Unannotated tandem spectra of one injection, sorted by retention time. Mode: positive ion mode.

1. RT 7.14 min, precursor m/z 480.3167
- W (below 10%): 155.0130 265.2561 309.3018 341.3011
- M (10-30%): 308.3006 340.2991
- VS (above 70% of base peak): 339.2948

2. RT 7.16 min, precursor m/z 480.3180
- W (below 10%): 98.9867 121.1009 155.0132 173.0216 265.2563 309.3050 341.3039
- M (10-30%): 308.2997 340.3000
- VS (above 70% of base peak): 339.2955

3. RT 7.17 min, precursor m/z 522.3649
- W (below 10%): 125.0016 185.0789 339.2951 504.3536
- M (10-30%): 104.1083 522.3650
- VS (above 70% of base peak): 184.0764

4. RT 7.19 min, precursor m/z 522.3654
- W (below 10%): 86.0977 125.0012 185.0796 339.2959 504.3537
- M (10-30%): 104.1083 522.3653
- VS (above 70% of base peak): 184.0762

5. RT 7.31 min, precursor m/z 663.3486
- W (below 10%): 133.0895 184.0798 365.1096 365.1399 543.4056 561.4174 563.4128 623.0409
- M (10-30%): 622.0455
- VS (above 70% of base peak): 663.3510

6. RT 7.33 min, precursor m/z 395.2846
- W (below 10%): 119.0884 265.2526 339.3002
- VS (above 70% of base peak): 395.2849

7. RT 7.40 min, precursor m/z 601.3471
- W (below 10%): 98.9857 261.0422 267.2737 335.0826 599.5607
- M (10-30%): 155.0135 342.3164
- VS (above 70% of base peak): 341.3125

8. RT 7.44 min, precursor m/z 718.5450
- M (10-30%): 155.1808 199.2089 243.2355 287.2623 701.5181 702.5210
- S (30-70%): 89.0610 177.1149 718.5439
- VS (above 70% of base peak): 133.0877

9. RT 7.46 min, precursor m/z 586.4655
- M (10-30%): 155.1815 199.2097 221.1416 243.2366 415.2632 569.4343 586.4682
- S (30-70%): 89.0612 177.1149
- VS (above 70% of base peak): 133.0879

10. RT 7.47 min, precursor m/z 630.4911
- M (10-30%): 155.1831 199.2102 243.2352 459.2948 613.4669 614.4623 630.4960
- S (30-70%): 89.0611 177.1148
- VS (above 70% of base peak): 133.0880

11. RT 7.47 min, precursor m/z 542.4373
- M (10-30%): 85.1031 155.1810 199.2098 243.2361 371.2339 525.4078 526.4149
- S (30-70%): 177.1147
- VS (above 70% of base peak): 89.0614 133.0877

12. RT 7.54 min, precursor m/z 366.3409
- W (below 10%): 95.0873 309.2782 322.3144
- M (10-30%): 308.2733 366.3395
- VS (above 70% of base peak): 307.2706

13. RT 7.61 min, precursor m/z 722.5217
- M (10-30%): 147.0837 165.0945 292.2433
- S (30-70%): 89.0614 177.1162 705.4949
- VS (above 70% of base peak): 133.0881 247.2108 291.2397 722.5198

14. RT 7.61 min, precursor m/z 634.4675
- M (10-30%): 89.0613 165.0933 319.2314 335.2654 634.4633
- S (30-70%): 177.1157 617.4370
- VS (above 70% of base peak): 133.0885 247.2112 291.2396

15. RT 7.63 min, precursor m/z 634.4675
- M (10-30%): 121.0667 165.0942 292.2405
- S (30-70%): 89.0618 177.1150 617.4395 634.4674
- VS (above 70% of base peak): 133.0882 247.2111 291.2375

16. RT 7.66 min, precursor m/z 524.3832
- W (below 10%): 86.0979 125.0017 185.0802 258.1140 341.3109 506.3717
- M (10-30%): 104.1092 524.3829
- VS (above 70% of base peak): 184.0766

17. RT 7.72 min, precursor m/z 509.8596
- W (below 10%): 102.0713 144.0813 333.1961
- M (10-30%): 89.0611 133.0886 177.1161 254.2284
- S (30-70%): 508.3450
- VS (above 70% of base peak): 253.2212 507.3399

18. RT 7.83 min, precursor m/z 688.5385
- M (10-30%): 169.1997 257.2527 307.2693 365.1158 688.5349
- S (30-70%): 89.0605 177.1174 184.0778 671.5024
- VS (above 70% of base peak): 133.0883

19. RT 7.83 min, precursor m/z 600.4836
- W (below 10%): 221.1418 257.2516
- M (10-30%): 169.1985 301.2801 415.2594 583.4558 600.4802
- S (30-70%): 89.0617 177.1152
- VS (above 70% of base peak): 133.0883

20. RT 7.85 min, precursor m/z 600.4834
- M (10-30%): 90.0646 134.0884 169.1984 213.2272 257.2555 415.2659 583.4514
- S (30-70%): 89.0626 177.1148
- VS (above 70% of base peak): 133.0885

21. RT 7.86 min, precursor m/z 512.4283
- W (below 10%): 169.1969
- M (10-30%): 85.1027 257.2528 279.0429 301.2777 327.2055 495.4010
- S (30-70%): 89.0610 177.1163
- VS (above 70% of base peak): 133.0890

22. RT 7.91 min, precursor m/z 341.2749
- W (below 10%): 145.0511
- M (10-30%): 283.2711
- VS (above 70% of base peak): 341.2765

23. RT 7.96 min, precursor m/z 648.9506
- W (below 10%): 134.0910 144.0784 647.3648
- M (10-30%): 89.0613 166.0963 177.1156 309.2827 377.2278
- S (30-70%): 133.0895
- VS (above 70% of base peak): 184.0772

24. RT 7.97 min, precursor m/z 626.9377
- M (10-30%): 124.0838 144.0784 155.1028 333.1984 377.2234 623.0540
- S (30-70%): 89.0622 177.1172
- VS (above 70% of base peak): 133.0899 624.0526

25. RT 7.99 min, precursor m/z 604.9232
- W (below 10%): 144.0814 166.0936 333.1990 365.1164
- M (10-30%): 89.0620 133.0891 177.1152 184.0771 467.3859
- VS (above 70% of base peak): 603.3309

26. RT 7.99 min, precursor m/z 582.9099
- W (below 10%): 124.0816 221.1421 377.2247
- M (10-30%): 89.0619 144.0810 166.0954 177.1173 502.3946
- S (30-70%): 133.0890
- VS (above 70% of base peak): 501.3918

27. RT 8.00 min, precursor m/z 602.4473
- S (30-70%): 135.1181 177.1186 188.1043 309.2860
- VS (above 70% of base peak): 89.0608 133.0891 184.0778 365.1154 483.3760

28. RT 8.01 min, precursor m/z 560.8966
- M (10-30%): 102.0709 166.0944 210.1223 221.1438 333.1949 377.2290
- S (30-70%): 89.0614 144.0803 177.1156
- VS (above 70% of base peak): 133.0886

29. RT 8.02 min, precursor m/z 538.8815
- M (10-30%): 102.0715 221.1437 365.1169 377.2220 413.3017
- S (30-70%): 89.0619 144.0809 333.1975
- VS (above 70% of base peak): 133.0888 177.1171

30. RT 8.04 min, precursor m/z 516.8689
- M (10-30%): 144.0789 155.1017 166.0929 221.1424 289.1669 333.1963 377.2215
- S (30-70%): 89.0616 177.1170
- VS (above 70% of base peak): 133.0894

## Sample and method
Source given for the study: food metagenome
Acquired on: maXis
This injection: setting: liquid; extract: ethanol-water (9:1); method: C18 reverse phase UHPLC, ESI positive, Bruker maXis impact HD; material: Infant_formula_NFS; food category: food_source_plant
Dataset: GFOP - Food - Beverage - Data set 1
